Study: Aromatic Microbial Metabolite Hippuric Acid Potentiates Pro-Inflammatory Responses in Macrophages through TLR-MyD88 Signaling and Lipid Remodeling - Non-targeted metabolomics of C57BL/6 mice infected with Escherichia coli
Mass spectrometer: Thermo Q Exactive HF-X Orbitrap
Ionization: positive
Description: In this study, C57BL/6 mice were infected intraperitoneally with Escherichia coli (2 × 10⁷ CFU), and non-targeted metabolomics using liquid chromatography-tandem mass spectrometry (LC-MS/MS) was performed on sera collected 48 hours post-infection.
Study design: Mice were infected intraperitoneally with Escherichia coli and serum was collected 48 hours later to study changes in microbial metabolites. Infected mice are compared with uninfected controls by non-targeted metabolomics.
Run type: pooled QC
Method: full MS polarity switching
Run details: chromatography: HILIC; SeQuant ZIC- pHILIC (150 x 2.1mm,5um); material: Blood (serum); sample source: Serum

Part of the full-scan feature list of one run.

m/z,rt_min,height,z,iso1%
217.1051,4.92,1.1e6,1,13
339.1417,4.94,4.8e5,-,-
325.1544,4.94,4.4e5,-,-
62.0369,4.98,3.1e6,-,-
122.0693,5.00,2.5e6,-,-
149.0237,5.02,3.6e6,-,-
61.0439,5.02,1.5e6,-,-
61.0436,5.02,1.3e6,-,-
61.0370,5.02,1.1e6,-,-
78.0664,5.02,7.0e5,-,-
121.0643,5.02,3.6e5,-,-
226.0827,5.04,2.0e6,-,-
195.1232,5.05,5.8e6,-,-
62.0433,5.05,4.5e6,-,-
129.1049,5.09,8.5e5,-,-
250.1051,5.09,7.0e5,-,-
195.1232,5.13,6.6e6,-,-
88.0760,5.13,2.9e6,-,-
85.1334,5.13,8.8e5,-,-
173.0789,5.13,5.6e5,-,-
159.0281,5.13,5.4e5,-,-
121.0750,5.15,7.3e5,-,-
144.1023,5.17,6.1e6,-,-
240.1095,5.19,1.1e6,-,-
103.0545,5.20,3.4e6,-,-
302.1252,5.22,2.3e6,1,17
79.0214,5.22,3.5e5,-,-
129.1049,5.24,6.1e6,-,-
88.0760,5.26,4.6e6,-,-
85.1378,5.26,2.8e5,-,-
152.1002,5.28,6.1e5,-,-
58.0655,5.28,4.0e5,-,-
149.0237,5.30,5.8e6,-,-
120.0832,5.30,1.1e6,-,-
120.0841,5.30,6.8e5,-,-
141.1138,5.32,5.5e6,-,-
194.0850,5.32,5.0e6,-,-
114.0916,5.32,4.6e6,-,-
152.1285,5.32,3.3e6,-,-
123.0556,5.32,4.7e5,-,-
213.0951,5.32,2.7e5,-,-
105.0702,5.34,3.5e5,-,-
212.1014,5.34,3.5e5,-,-
219.0980,5.34,3.2e5,-,-
266.1520,5.34,3.2e5,-,-
246.1340,5.34,3.1e5,-,-
121.0652,5.34,2.7e5,-,-
130.0502,5.35,4.5e6,-,-
86.1294,5.35,3.5e5,-,-
212.0895,5.35,3.0e5,-,-
249.1854,5.35,2.7e5,-,-
189.0874,5.37,5.8e6,-,-
131.0495,5.37,1.9e6,1,15
160.2010,5.37,1.2e6,-,-
68.1297,5.37,1.2e6,-,-
151.1445,5.37,3.4e5,-,-
194.0850,5.39,5.8e6,-,-
66.1156,5.39,7.6e5,-,-
298.1150,5.39,7.0e5,-,-
221.0926,5.39,5.6e5,-,-
102.0665,5.41,4.8e6,-,-
175.1106,5.41,2.7e6,-,-
144.0812,5.41,1.2e6,-,-
169.2574,5.41,1.1e6,-,-
404.2186,5.41,1.0e6,-,-
84.1262,5.41,9.5e5,-,-
145.1056,5.41,6.6e5,-,-
377.1746,5.41,6.3e5,-,-
207.1133,5.41,4.9e5,-,-
93.0702,5.41,3.6e5,-,-
306.1816,5.41,3.4e5,-,-
149.0601,5.43,1.6e6,-,-
120.0785,5.43,7.0e5,-,-
190.0868,5.43,3.4e5,-,-
212.0899,5.43,3.1e5,-,-
148.0761,5.43,2.6e5,-,-
149.0238,5.45,6.0e6,-,-
194.0851,5.45,5.7e6,-,-
107.0495,5.45,2.1e6,-,-
118.0655,5.45,2.0e6,1,14
91.0545,5.45,1.9e6,-,-
166.0826,5.45,1.5e6,-,-
111.0814,5.45,1.3e6,-,-
128.1016,5.45,9.8e5,-,-
168.0933,5.45,8.9e5,-,-
167.0839,5.45,7.0e5,-,-
166.1044,5.45,6.0e5,-,-
331.1657,5.45,5.9e5,-,-
153.0663,5.45,5.0e5,-,-
147.0557,5.45,3.7e5,-,-
212.1026,5.45,2.9e5,-,-
203.0820,5.45,2.8e5,-,-
114.0729,5.45,2.7e5,-,-
166.0832,5.49,1.7e6,-,-
354.1664,5.49,1.6e6,1,20
188.0687,5.49,3.2e5,-,-
166.0979,5.49,3.2e5,-,-
405.2221,5.49,3.1e5,-,-
87.1367,5.49,3.0e5,-,-
112.0509,5.50,4.7e6,-,-
114.0917,5.50,4.6e6,-,-
110.0716,5.50,8.6e5,-,-
154.1078,5.50,4.1e5,-,-
276.1811,5.52,4.5e5,-,-
364.1937,5.52,3.9e5,-,-
156.0772,5.52,3.5e5,-,-
140.0797,5.52,3.4e5,-,-
197.1137,5.52,3.2e5,-,-
166.0958,5.52,3.1e5,-,-
102.0665,5.54,5.0e6,-,-
141.0662,5.54,2.0e6,-,-
137.0812,5.54,1.5e6,-,-
120.0840,5.56,3.4e5,-,-
74.0602,5.56,3.3e5,-,-
399.2511,5.58,3.7e5,-,-
158.0816,5.58,2.8e5,-,-
186.1130,5.58,2.6e5,-,-
168.1234,5.60,6.7e6,-,-
102.0665,5.60,5.1e6,-,-
75.0555,5.60,3.5e5,-,-
332.1861,5.60,3.2e5,-,-
106.0866,5.62,2.7e5,-,-
141.1138,5.64,6.2e6,-,-
114.0917,5.64,5.1e6,-,-
155.0455,5.64,4.4e5,-,-
267.1344,5.64,2.9e5,-,-
149.0237,5.66,6.3e6,-,-
211.0694,5.66,1.5e6,-,-
113.0477,5.66,2.7e5,-,-
121.0699,5.67,3.8e5,-,-
342.2029,5.67,3.5e5,-,-
121.0696,5.67,3.3e5,-,-
184.0643,5.67,2.7e5,-,-
114.0917,5.71,4.8e6,-,-
228.0983,5.73,4.6e6,1,10
172.0972,5.73,7.0e5,-,-
148.0608,5.73,4.3e5,-,-
455.1889,5.73,3.4e5,-,-
141.1138,5.75,6.4e6,-,-
195.1232,5.75,5.7e6,-,-
194.0850,5.75,3.6e6,-,-
276.1017,5.75,5.7e5,-,-
242.1584,5.75,3.1e5,-,-
125.1076,5.75,2.9e5,-,-
292.1507,5.77,1.4e6,-,-
84.0810,5.77,3.2e5,-,-
365.2079,5.77,2.6e5,-,-
85.0287,5.79,2.6e6,-,-
263.1686,5.79,2.9e5,-,-
280.2641,5.81,3.7e5,-,-
131.0900,5.81,3.5e5,-,-
116.0710,5.81,3.4e5,-,-
95.0858,5.81,2.6e5,-,-
86.0967,5.82,3.4e6,-,-
423.1835,5.82,5.9e5,-,-
233.1137,5.82,4.9e5,-,-
114.0553,5.82,4.6e5,-,-
120.0658,5.82,4.3e5,-,-
148.0972,5.82,3.6e5,-,-
222.1130,5.82,2.8e5,-,-
118.0760,5.84,1.8e6,-,-
174.1129,5.84,7.6e5,-,-
61.0363,5.84,4.6e5,-,-
101.0713,5.84,4.0e5,-,-
280.1629,5.84,3.9e5,-,-
220.1184,5.86,1.1e6,-,-
126.0553,5.86,3.1e5,-,-
97.0651,5.86,2.7e5,-,-
262.1653,5.88,1.9e6,-,-
117.7139,5.88,6.8e5,-,-
142.1172,5.88,5.2e5,-,-
104.1073,5.90,2.4e6,-,-
117.7144,5.90,9.4e5,-,-
179.0052,5.90,5.1e5,-,-
203.2778,5.90,3.7e5,-,-
163.0758,5.90,3.4e5,-,-
195.1232,5.92,5.4e6,-,-
118.0935,5.92,1.8e6,-,-
163.1333,5.92,9.8e5,-,-
171.0768,5.92,7.8e5,-,-
111.0669,5.92,4.6e5,-,-
250.0515,5.92,4.5e5,-,-
206.0453,5.92,4.4e5,-,-
154.0727,5.92,4.3e5,-,-
183.1021,5.92,2.7e5,-,-
126.0665,5.94,6.8e5,-,-
111.0556,5.94,6.3e5,-,-
118.0700,5.94,5.0e5,-,-
180.1599,5.94,4.7e5,-,-
152.0710,5.94,3.5e5,-,-
84.0447,5.96,2.6e6,-,-
391.2847,5.96,5.1e5,-,-
462.1474,5.96,4.6e5,-,-
256.1660,5.96,4.1e5,-,-
129.0662,5.97,1.8e6,-,-
118.4605,5.97,1.0e6,-,-
204.1341,5.97,8.3e5,-,-
204.9743,5.97,3.9e5,-,-
203.2781,5.97,3.8e5,-,-
262.1444,5.97,3.3e5,-,-
320.1821,5.99,2.3e6,-,-
172.0608,5.99,1.7e6,-,-
204.0991,5.99,1.5e6,-,-
204.1454,5.99,1.1e6,-,-
193.1552,5.99,7.8e5,-,-
235.1657,6.01,3.6e6,1,12
59.0731,6.01,7.9e5,-,-
213.0946,6.01,6.5e5,-,-
121.0943,6.01,4.7e5,-,-
228.1964,6.01,4.3e5,-,-
288.1922,6.01,3.3e5,-,-
119.0836,6.03,4.5e6,-,-
58.0653,6.03,2.5e6,-,-
118.0823,6.03,2.5e6,-,-
326.3786,6.03,7.1e5,-,-
118.0835,6.05,5.2e6,-,-
205.1212,6.05,2.5e6,-,-
118.0919,6.05,1.5e6,-,-
321.2024,6.05,9.9e5,-,-
263.1971,6.05,5.5e5,-,-
536.1665,6.05,4.6e5,-,-
258.1090,6.05,4.4e5,-,-
329.0056,6.05,4.2e5,-,-
144.1386,6.05,4.0e5,-,-
202.2116,6.07,1.6e6,-,-
132.1145,6.07,1.1e6,-,-
58.0646,6.07,8.8e5,-,-
51.2810,6.07,6.9e5,-,-
51.2813,6.07,5.3e5,-,-
143.1070,6.07,3.8e5,-,-
147.0557,6.07,3.2e5,-,-
193.0952,6.07,3.2e5,-,-
51.0301,6.09,6.7e6,-,-
51.0305,6.09,5.4e6,-,-
145.0499,6.09,1.7e6,-,-
250.0514,6.09,6.0e5,-,-
169.1268,6.09,5.0e5,-,-
230.1585,6.09,4.8e5,-,-
59.0725,6.09,3.9e5,-,-
101.0713,6.09,2.9e5,-,-
173.1289,6.11,1.0e6,-,-
344.1933,6.11,3.5e5,-,-
118.0899,6.12,3.9e6,-,-
118.0971,6.12,3.0e6,-,-
118.0945,6.12,2.2e6,-,-
204.1410,6.12,1.0e6,-,-
210.0800,6.12,4.9e5,-,-
257.1502,6.12,4.3e5,-,-
167.1071,6.12,2.9e5,-,-
92.1105,6.14,5.1e6,-,-
118.0765,6.14,2.8e6,-,-
118.0975,6.14,2.3e6,-,-
204.1477,6.14,1.3e6,-,-
204.1008,6.14,1.2e6,-,-
133.0993,6.14,1.0e6,-,-
212.0895,6.14,9.5e5,-,-
114.0553,6.14,5.9e5,-,-
75.0555,6.14,3.6e5,-,-
204.1106,6.16,7.2e5,-,-
162.0553,6.16,5.5e5,-,-
330.1703,6.16,4.3e5,-,-
204.1094,6.18,5.3e5,-,-
141.1138,6.20,6.1e6,-,-
114.0917,6.20,4.5e6,-,-
241.1552,6.20,1.7e6,-,-
370.2342,6.20,1.4e6,-,-
162.0765,6.20,1.4e6,-,-
332.1476,6.20,4.0e5,-,-
205.0823,6.20,3.0e5,-,-
155.0455,6.20,2.8e5,-,-
132.1142,6.22,7.8e5,-,-
131.0900,6.22,6.1e5,-,-
146.9807,6.22,5.0e5,-,-
267.1724,6.22,5.0e5,-,-
196.1266,6.22,4.9e5,-,-
226.1080,6.22,4.9e5,-,-
83.0606,6.24,1.4e6,-,-
304.2487,6.24,7.4e5,-,-
111.1172,6.24,5.5e5,-,-
204.1011,6.24,4.6e5,-,-
339.1558,6.24,3.9e5,-,-
154.0728,6.24,2.9e5,-,-
240.1429,6.26,8.4e5,-,-
208.0610,6.26,7.4e5,-,-
342.2029,6.26,3.6e5,-,-
139.0506,6.27,2.8e6,-,-
118.0965,6.27,1.2e6,-,-
84.0811,6.27,1.1e6,-,-
203.1225,6.27,5.0e5,-,-
117.0914,6.27,4.0e5,-,-
126.0666,6.27,3.6e5,-,-
286.1055,6.27,3.6e5,-,-
173.1653,6.27,3.3e5,-,-
220.1826,6.27,3.1e5,-,-
99.0556,6.27,2.9e5,-,-
137.0462,6.29,3.6e6,-,-
147.0768,6.29,2.0e6,-,-
212.0896,6.29,1.2e6,-,-
120.0658,6.29,4.6e5,-,-
148.0608,6.29,3.1e5,-,-
186.1129,6.31,5.3e5,-,-
400.2449,6.31,3.0e5,-,-
202.1192,6.33,5.9e6,-,-
132.1052,6.33,2.4e6,-,-
105.0338,6.33,3.2e5,-,-
141.1138,6.35,6.7e6,-,-
189.0875,6.35,6.6e6,-,-
114.0917,6.35,5.9e6,-,-
209.0926,6.35,5.8e6,-,-
306.1664,6.35,5.2e5,-,-
283.1756,6.35,4.5e5,-,-
129.1050,6.35,3.8e5,-,-
383.2183,6.35,3.1e5,-,-
173.0813,6.37,7.8e5,-,-
269.0885,6.37,7.7e5,-,-
80.0497,6.37,6.3e5,-,-
147.0808,6.37,3.9e5,-,-
235.0809,6.37,2.8e5,-,-
198.1130,6.37,2.8e5,-,-
87.0937,6.37,2.7e5,-,-
377.2514,6.37,2.7e5,-,-
199.0640,6.39,1.2e6,-,-
144.9826,6.39,1.1e6,-,-
86.0965,6.39,9.8e5,-,-
115.0758,6.39,4.4e5,-,-
332.1861,6.39,3.7e5,-,-
132.0993,6.41,2.1e6,-,-
218.1392,6.41,1.3e6,-,-
132.0976,6.41,7.7e5,-,-
132.0910,6.41,7.1e5,-,-
111.0444,6.41,2.9e5,-,-
151.0969,6.42,6.3e6,-,-
132.0998,6.42,2.9e6,-,-
132.1062,6.42,9.3e5,-,-
136.0760,6.42,7.3e5,-,-
142.1173,6.42,5.4e5,-,-
91.1072,6.42,4.5e5,-,-
231.0746,6.42,4.2e5,-,-
61.0396,6.42,3.4e5,-,-
246.1341,6.42,2.7e5,-,-
496.3404,6.44,2.4e6,-,-
520.3408,6.44,1.2e6,-,-
69.0701,6.44,1.1e6,-,-
132.0899,6.44,9.9e5,-,-
132.1145,6.44,8.3e5,-,-
112.0872,6.44,6.7e5,-,-
132.1074,6.44,6.0e5,-,-
213.1239,6.44,5.7e5,-,-
146.0604,6.44,4.4e5,-,-
82.0654,6.44,4.0e5,-,-
228.1236,6.44,3.6e5,-,-
98.0716,6.44,2.9e5,-,-
132.1053,6.46,2.8e6,1,13
343.1903,6.46,1.9e6,-,-
369.0093,6.46,3.2e5,-,-
120.0447,6.46,3.2e5,-,-
236.1134,6.46,2.9e5,-,-
85.0763,6.46,2.8e5,-,-
192.0660,6.48,1.5e6,-,-
213.0953,6.48,1.2e6,-,-
350.2075,6.48,4.0e5,-,-
251.1283,6.48,2.6e5,-,-
212.0898,6.50,1.4e6,-,-
94.0654,6.50,9.0e5,-,-
212.0703,6.50,4.7e5,-,-
159.0769,6.50,4.7e5,-,-
143.1071,6.50,3.7e5,-,-
139.1161,6.50,3.2e5,-,-
212.0769,6.50,3.0e5,-,-
291.0318,6.50,2.8e5,-,-
201.0876,6.52,7.3e5,-,-
286.0767,6.52,4.0e5,-,-
127.1121,6.52,3.5e5,-,-
234.0776,6.54,3.0e6,-,-
195.0884,6.54,1.3e6,-,-
196.0809,6.54,8.3e5,-,-
150.0549,6.54,7.8e5,-,-
137.0813,6.54,6.9e5,-,-
221.0926,6.54,5.5e5,-,-
212.1200,6.54,4.3e5,-,-
218.1141,6.56,9.7e5,-,-
117.0914,6.56,4.8e5,-,-
125.0713,6.56,3.1e5,-,-
182.1029,6.58,1.2e6,-,-
176.1286,6.58,5.3e5,-,-
150.0540,6.58,3.9e5,-,-
156.0680,6.58,2.6e5,-,-
88.0760,6.59,3.6e6,-,-
157.0612,6.59,1.5e6,-,-
195.0884,6.59,1.2e6,-,-
100.0509,6.59,7.4e5,-,-
318.1917,6.59,7.0e5,-,-
153.0411,6.59,4.6e5,-,-
150.0730,6.59,4.0e5,-,-
134.0604,6.59,3.0e5,-,-
229.1441,6.59,2.9e5,-,-
79.0215,6.59,2.8e5,-,-
138.0491,6.61,5.3e6,-,-
122.0815,6.61,3.6e6,-,-
150.0552,6.61,1.6e6,-,-
